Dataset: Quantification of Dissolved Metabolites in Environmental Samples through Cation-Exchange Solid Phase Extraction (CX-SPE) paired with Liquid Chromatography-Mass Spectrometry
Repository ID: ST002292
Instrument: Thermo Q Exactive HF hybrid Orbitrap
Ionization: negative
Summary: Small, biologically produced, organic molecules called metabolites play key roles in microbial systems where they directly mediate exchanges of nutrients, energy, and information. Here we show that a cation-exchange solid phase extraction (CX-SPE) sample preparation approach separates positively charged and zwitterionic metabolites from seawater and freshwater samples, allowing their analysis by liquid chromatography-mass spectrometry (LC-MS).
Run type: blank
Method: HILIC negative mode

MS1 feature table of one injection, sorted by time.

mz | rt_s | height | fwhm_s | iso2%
241.218 | 406 | 4.6e4 | 37 | -
61.998 | 407 | 8.3e4 | 41 | -
156.996 | 407 | 8.1e4 | 14 | -
169.834 | 407 | 7.0e4 | 18 | -
136.040 | 409 | 6.0e4 | 18 | -
451.946 | 409 | 4.7e4 | 13 | -
419.187 | 409 | 4.2e4 | 83 | -
114.935 | 410 | 3.3e5 | 40 | -
373.968 | 410 | 1.0e5 | 12 | -
261.977 | 410 | 9.3e4 | 13 | -
389.047 | 410 | 9.1e4 | 9 | -
167.836 | 410 | 7.0e4 | 23 | -
284.981 | 410 | 5.5e4 | 19 | -
422.995 | 410 | 5.0e4 | 11 | -
100.960 | 410 | 4.9e4 | 98 | -
304.203 | 410 | 4.5e4 | 13 | -
228.070 | 410 | 4.2e4 | 18 | -
221.984 | 411 | 3.0e5 | 15 | -
411.091 | 411 | 2.4e5 | 15 | -
167.053 | 411 | 1.5e5 | 22 | -
201.001 | 411 | 1.2e5 | 14 | -
118.029 | 411 | 5.5e4 | 14 | -
155.988 | 411 | 5.3e4 | 11 | -
61.116 | 414 | 1.6e5 | 19 | -
258.045 | 414 | 6.0e4 | 12 | -
125.899 | 415 | 6.0e4 | 17 | -
421.170 | 415 | 5.7e4 | 107 | -
189.002 | 416 | 8.0e4 | 20 | -
212.133 | 416 | 6.8e4 | 22 | -
127.076 | 416 | 4.5e4 | 22 | -
79.956 | 417 | 2.7e5 | 27 | -
227.145 | 417 | 6.0e4 | 16 | -
215.010 | 417 | 5.0e4 | 13 | -
166.014 | 418 | 7.8e4 | 6 | -
61.036 | 419 | 6.7e4 | 12 | -
61.001 | 420 | 1.5e5 | 5 | -
328.157 | 420 | 4.3e4 | 30 | -
122.035 | 421 | 1.6e5 | 7 | -
198.078 | 421 | 1.5e5 | 7 | -
355.099 | 421 | 1.4e5 | 113 | -
136.991 | 421 | 9.6e4 | 140 | -
188.057 | 421 | 5.2e4 | 19 | -
107.037 | 421 | 4.8e4 | 17 | -
199.073 | 421 | 4.3e4 | 10 | -
115.076 | 422 | 1.4e5 | 12 | -
221.154 | 422 | 4.3e4 | 55 | -
207.050 | 423 | 6.6e4 | 35 | -
155.035 | 425 | 4.3e4 | 13 | -
61.002 | 426 | 1.0e5 | 5 | -
61.027 | 426 | 5.5e4 | 13 | -
182.994 | 427 | 1.7e5 | 21 | -
212.131 | 429 | 6.2e4 | 14 | -
123.067 | 429 | 4.5e4 | 12 | -
166.093 | 429 | 4.2e4 | 47 | -
215.129 | 430 | 1.6e5 | 8 | -
107.060 | 430 | 1.0e5 | 7 | -
266.068 | 430 | 7.4e4 | 17 | -
125.899 | 430 | 5.8e4 | 37 | -
138.029 | 430 | 4.8e4 | 37 | -
114.935 | 431 | 2.8e5 | 9 | -
227.093 | 431 | 1.1e5 | 169 | -
61.027 | 435 | 6.1e4 | 21 | -
191.010 | 435 | 5.0e4 | 17 | -
228.932 | 435 | 4.9e4 | 25 | -
61.116 | 436 | 1.4e5 | 17 | -
227.141 | 436 | 5.2e4 | 32 | -
126.904 | 436 | 5.1e4 | 48 | -
124.001 | 436 | 4.5e4 | 26 | -
130.040 | 437 | 3.4e5 | 7 | -
238.036 | 437 | 1.1e5 | 9 | -
61.017 | 437 | 8.3e4 | 32 | -
131.036 | 438 | 2.5e5 | 6 | -
175.062 | 438 | 1.5e5 | 7 | -
158.072 | 438 | 6.0e4 | 59 | -
197.083 | 438 | 5.2e4 | 7 | -
188.093 | 438 | 4.8e4 | 12 | -
257.240 | 438 | 4.7e4 | 5 | -
227.105 | 438 | 4.7e4 | 7 | -
234.042 | 438 | 4.5e4 | 21 | -
122.024 | 438 | 4.1e4 | 24 | -
140.986 | 439 | 2.1e5 | 59 | -
164.035 | 439 | 1.3e5 | 18 | -
173.083 | 439 | 1.3e5 | 6 | -
141.001 | 439 | 1.2e5 | 22 | -
199.098 | 439 | 7.0e4 | 47 | -
208.043 | 439 | 4.7e4 | 24 | -
149.986 | 439 | 4.2e4 | 16 | -
117.045 | 439 | 4.1e4 | 37 | -
135.067 | 440 | 1.3e5 | 13 | -
84.027 | 440 | 6.3e4 | 21 | -
237.090 | 441 | 4.8e4 | 11 | -
197.999 | 442 | 1.6e5 | 14 | -
167.002 | 442 | 6.5e4 | 8 | -
114.935 | 443 | 3.0e5 | 17 | -
212.019 | 443 | 5.8e4 | 7 | -
195.992 | 443 | 4.4e4 | 15 | -
118.040 | 444 | 3.5e5 | 7 | -
107.043 | 444 | 3.4e5 | 6 | -
61.001 | 444 | 3.0e5 | 6 | -
150.067 | 444 | 2.6e5 | 8 | -
